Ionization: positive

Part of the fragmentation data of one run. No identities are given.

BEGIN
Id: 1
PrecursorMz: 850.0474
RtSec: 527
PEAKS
'123.0381': 5.7
'245.9389': 7.2
'246.9200': 11.4
'247.9310': 4.0
'248.9091': 3.4
'253.1375': 3.4
'317.9739': 4.1
'319.9292': 5.5
'339.9421': 4.7
'391.9346': 5.5
'413.0903': 3.4
'460.9820': 3.9
'563.9539': 3.9
'635.9717': 4.3
'675.9747': 12.3
'807.9996': 100.0
'809.0082': 23.0
'850.0520': 6.1
END

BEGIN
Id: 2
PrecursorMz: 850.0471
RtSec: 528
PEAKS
'201.0928': 4.9
'232.9146': 6.9
'233.1750': 4.5
'243.9387': 6.6
'245.9388': 12.2
'246.9213': 6.3
'317.9216': 5.5
'359.9398': 5.8
'391.9940': 4.9
'443.2708': 4.5
'463.2605': 4.5
'517.2574': 4.6
'655.9812': 4.3
'656.0311': 4.6
'675.9675': 4.9
'695.9890': 4.9
'808.0001': 100.0
'809.0014': 17.5
END

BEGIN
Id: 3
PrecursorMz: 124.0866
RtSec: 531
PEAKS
'83.0606': 3.2
'124.0870': 100.0
END

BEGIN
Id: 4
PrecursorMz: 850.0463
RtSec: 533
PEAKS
'123.0410': 3.5
'155.9783': 5.3
'161.1321': 4.3
'181.0746': 4.0
'185.9482': 4.6
'197.0778': 3.6
'243.9184': 3.5
'245.9365': 10.4
'246.9190': 15.4
'277.9277': 4.1
'307.2667': 4.3
'313.1131': 3.7
'327.9826': 4.1
'439.9895': 3.7
'442.3410': 3.7
'675.9738': 12.5
'808.0007': 100.0
'809.0079': 12.3
END

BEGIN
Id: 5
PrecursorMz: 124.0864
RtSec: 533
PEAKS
'95.0841': 3.6
'124.0876': 100.0
END

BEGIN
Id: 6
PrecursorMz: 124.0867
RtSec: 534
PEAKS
'107.0600': 3.7
'124.0875': 100.0
END

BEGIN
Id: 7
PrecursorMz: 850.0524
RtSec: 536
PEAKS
'124.0790': 6.7
'169.9542': 5.8
'177.0866': 7.6
'183.9571': 6.0
'189.9398': 8.2
'212.9258': 5.8
'245.9353': 8.2
'246.9294': 8.8
'254.9676': 6.9
'391.3448': 6.0
'543.9575': 10.8
'564.9446': 6.0
'676.9688': 10.3
'693.9666': 6.0
'789.5369': 8.0
'808.0031': 100.0
'809.0017': 55.6
'810.0266': 8.8
END

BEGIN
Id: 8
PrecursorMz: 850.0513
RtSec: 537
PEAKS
'113.0628': 3.6
'245.9401': 17.3
'246.9225': 9.3
'319.9314': 6.0
'348.9698': 5.1
'458.2982': 3.8
'461.2028': 3.7
'491.9828': 4.2
'563.9818': 4.6
'655.9792': 3.8
'675.9781': 4.4
'693.9963': 5.4
'695.9900': 4.8
'808.0046': 100.0
'808.1000': 4.4
'808.9356': 4.2
'808.9984': 23.7
'810.0244': 5.7
END

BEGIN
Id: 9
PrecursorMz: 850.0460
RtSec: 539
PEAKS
'164.9602': 7.9
'185.9555': 12.5
'210.9297': 9.9
'212.9130': 11.7
'235.1201': 7.1
'243.9321': 13.0
'245.9401': 12.8
'250.9116': 11.0
'255.0680': 7.1
'288.9535': 7.7
'299.9294': 8.7
'460.9858': 11.5
'563.9592': 12.2
'578.0668': 8.7
'675.9808': 11.2
'808.0026': 100.0
'809.0041': 16.1
'850.0445': 10.5
END

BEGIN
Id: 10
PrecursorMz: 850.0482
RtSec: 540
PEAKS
'113.0609': 6.2
'123.0398': 8.7
'126.0801': 6.0
'155.9828': 6.0
'182.9712': 8.1
'227.9264': 7.7
'244.9274': 9.8
'245.9358': 8.1
'247.9366': 9.2
'248.9167': 8.9
'253.1564': 7.9
'299.9243': 11.1
'319.9297': 7.5
'675.9821': 16.0
'808.0012': 100.0
'809.0074': 20.5
'847.6535': 8.1
'850.0511': 16.6
END

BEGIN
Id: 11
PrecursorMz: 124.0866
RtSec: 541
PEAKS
'112.0418': 3.2
'124.0864': 100.0
END

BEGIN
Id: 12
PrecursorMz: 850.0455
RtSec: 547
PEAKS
'149.0444': 9.8
'167.0548': 12.0
'223.0611': 12.5
'225.0419': 10.1
'245.9334': 16.4
'266.9962': 10.6
'285.0102': 16.4
'299.0642': 26.2
'355.0697': 39.6
'359.0269': 14.4
'371.1009': 73.7
'372.1008': 18.9
'429.0846': 8.7
'445.1134': 19.9
'503.1175': 14.7
'808.0034': 100.0
'808.9987': 12.3
'850.0386': 12.8
END

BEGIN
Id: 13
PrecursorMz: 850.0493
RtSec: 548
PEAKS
'245.9402': 13.3
'281.0477': 5.1
'285.0110': 9.4
'297.0784': 8.9
'299.0648': 7.1
'355.0678': 15.9
'356.0659': 5.4
'359.0237': 11.3
'371.0988': 18.0
'372.1007': 6.4
'429.0844': 7.8
'445.1287': 13.0
'446.1166': 7.7
'503.1229': 7.4
'563.9736': 10.1
'675.9813': 11.9
'808.0047': 100.0
'809.0103': 12.8
END

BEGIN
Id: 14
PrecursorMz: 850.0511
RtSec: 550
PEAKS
'125.0204': 4.1
'232.9221': 3.6
'245.9396': 9.8
'246.9212': 6.7
'250.9214': 5.5
'254.0198': 3.8
'285.0070': 3.6
'299.9363': 5.4
'338.9332': 4.9
'356.0696': 7.2
'372.1076': 4.1
'429.9731': 3.9
'436.9457': 3.9
'543.9578': 5.3
'655.9307': 4.1
'675.9912': 13.7
'808.0009': 100.0
'809.0078': 10.7
END

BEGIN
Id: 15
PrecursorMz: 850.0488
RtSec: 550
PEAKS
'122.0369': 3.1
'126.0700': 3.3
'245.9271': 6.0
'247.9331': 3.6
'248.9160': 3.7
'303.0291': 3.3
'320.9091': 3.2
'355.0655': 3.5
'371.1049': 4.2
'411.9409': 3.3
'521.3012': 3.3
'523.9526': 4.5
'524.9601': 3.9
'563.9592': 4.3
'655.9647': 4.6
'675.9812': 11.9
'808.0018': 100.0
'809.0060': 22.2
END

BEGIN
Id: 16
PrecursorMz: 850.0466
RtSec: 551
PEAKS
'81.0705': 3.8
'101.0643': 4.6
'123.0378': 4.2
'173.9865': 4.4
'212.9167': 4.2
'217.2013': 4.6
'242.9372': 5.3
'243.8989': 4.1
'243.9349': 6.8
'245.9349': 13.3
'246.9200': 4.4
'299.0631': 3.9
'359.9398': 5.3
'563.9678': 5.0
'675.9785': 9.8
'808.0005': 100.0
'809.0050': 27.6
'811.1019': 3.9
END

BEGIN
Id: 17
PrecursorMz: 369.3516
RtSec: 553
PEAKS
'99.0466': 7.3
'109.1009': 6.8
'123.0819': 11.3
'123.1279': 9.4
'135.1183': 14.3
'147.1190': 7.3
'149.0967': 6.8
'161.1310': 9.0
'177.1587': 7.9
'179.1426': 6.6
'179.1807': 10.9
'237.1081': 15.4
'238.1141': 6.8
'247.2468': 7.7
'259.2375': 15.8
'350.3187': 7.7
'367.1740': 10.5
'369.3552': 100.0
END

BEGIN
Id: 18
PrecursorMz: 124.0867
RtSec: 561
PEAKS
'83.0596': 2.6
'124.0864': 100.0
END

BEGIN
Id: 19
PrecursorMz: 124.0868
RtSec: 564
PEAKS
'83.0623': 4.2
'124.0865': 100.0
END

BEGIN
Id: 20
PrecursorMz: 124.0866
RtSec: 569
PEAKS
'123.0210': 4.7
'123.0816': 10.1
'123.1162': 8.0
'123.1650': 3.7
'123.9695': 3.3
'124.0857': 100.0
END

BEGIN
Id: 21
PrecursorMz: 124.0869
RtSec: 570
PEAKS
'108.0666': 4.7
'124.0864': 100.0
END

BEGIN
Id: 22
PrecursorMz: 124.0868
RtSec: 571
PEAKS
'123.0905': 6.7
'124.0352': 14.8
'124.0872': 100.0
END

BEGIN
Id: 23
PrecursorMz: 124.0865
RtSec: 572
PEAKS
'107.0544': 7.8
'124.0872': 100.0
END

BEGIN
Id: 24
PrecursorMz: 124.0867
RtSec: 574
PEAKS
'83.0627': 8.2
'124.0870': 100.0
END

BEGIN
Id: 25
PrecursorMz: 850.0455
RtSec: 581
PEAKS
'153.0026': 5.4
'159.1170': 3.8
'175.9859': 4.5
'197.0795': 3.4
'227.9242': 4.4
'243.9513': 3.8
'277.9319': 5.0
'299.9252': 5.2
'319.9362': 4.2
'369.1223': 3.4
'533.1697': 3.4
'543.9611': 4.6
'583.9613': 3.5
'675.9794': 15.3
'754.2097': 3.8
'807.9985': 100.0
'808.9990': 10.4
'850.0508': 8.3
END

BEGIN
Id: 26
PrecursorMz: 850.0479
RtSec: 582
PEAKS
'92.0323': 5.3
'123.0406': 4.9
'137.0549': 7.1
'185.9395': 4.6
'189.1305': 5.3
'228.9083': 6.9
'232.9242': 5.2
'241.9505': 5.1
'245.9355': 17.6
'246.9231': 10.8
'285.0277': 5.9
'299.9305': 7.9
'359.9373': 5.2
'360.9315': 4.5
'541.9931': 6.1
'675.9882': 15.9
'807.9982': 100.0
'809.0078': 19.2
END

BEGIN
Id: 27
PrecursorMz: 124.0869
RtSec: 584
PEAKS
'123.0762': 6.4
'123.0929': 13.2
'124.0373': 13.9
'124.0872': 100.0
END

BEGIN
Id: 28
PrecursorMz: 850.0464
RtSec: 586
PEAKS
'176.0039': 4.2
'210.1104': 3.9
'227.9177': 4.4
'243.9448': 5.4
'245.9394': 8.9
'246.9239': 6.5
'247.9311': 11.9
'248.9156': 7.1
'299.9314': 11.8
'315.9398': 4.3
'523.9362': 4.0
'543.9705': 8.0
'563.9634': 4.6
'675.9777': 14.6
'693.9993': 6.9
'807.9984': 100.0
'809.0219': 15.9
'850.0538': 9.3
END

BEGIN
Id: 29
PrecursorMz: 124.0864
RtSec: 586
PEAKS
'123.0566': 6.7
'123.0923': 20.1
'123.9662': 6.0
'124.0860': 100.0
END

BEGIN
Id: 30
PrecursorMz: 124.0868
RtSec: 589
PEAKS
'123.0768': 9.1
'124.0349': 13.6
'124.0864': 100.0
END

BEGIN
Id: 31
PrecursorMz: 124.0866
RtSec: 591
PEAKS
'105.0565': 3.7
'124.0868': 100.0
END

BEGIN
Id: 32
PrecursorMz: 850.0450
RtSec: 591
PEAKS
'131.0413': 10.2
'163.0602': 7.4
'245.9328': 15.3
'247.9255': 8.8
'248.9163': 7.9
'320.9077': 7.2
'339.9537': 8.8
'359.9350': 8.1
'404.7662': 8.6
'543.9574': 15.6
'584.4049': 7.4
'675.9645': 10.9
'679.5267': 26.0
'680.5262': 24.6
'808.0034': 100.0
'809.0101': 14.2
'810.0032': 12.8
'848.2842': 7.9
END

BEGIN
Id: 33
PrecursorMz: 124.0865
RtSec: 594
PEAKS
'83.0575': 8.0
'124.0851': 100.0
END

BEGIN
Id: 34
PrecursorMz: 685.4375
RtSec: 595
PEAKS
'665.4559': 0.6
'685.4378': 100.0
END

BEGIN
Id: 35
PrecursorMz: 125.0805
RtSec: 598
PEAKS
'83.0599': 17.3
'84.0408': 14.3
'84.0560': 5.8
'85.0381': 5.2
'96.0818': 6.3
'125.0824': 100.0
END
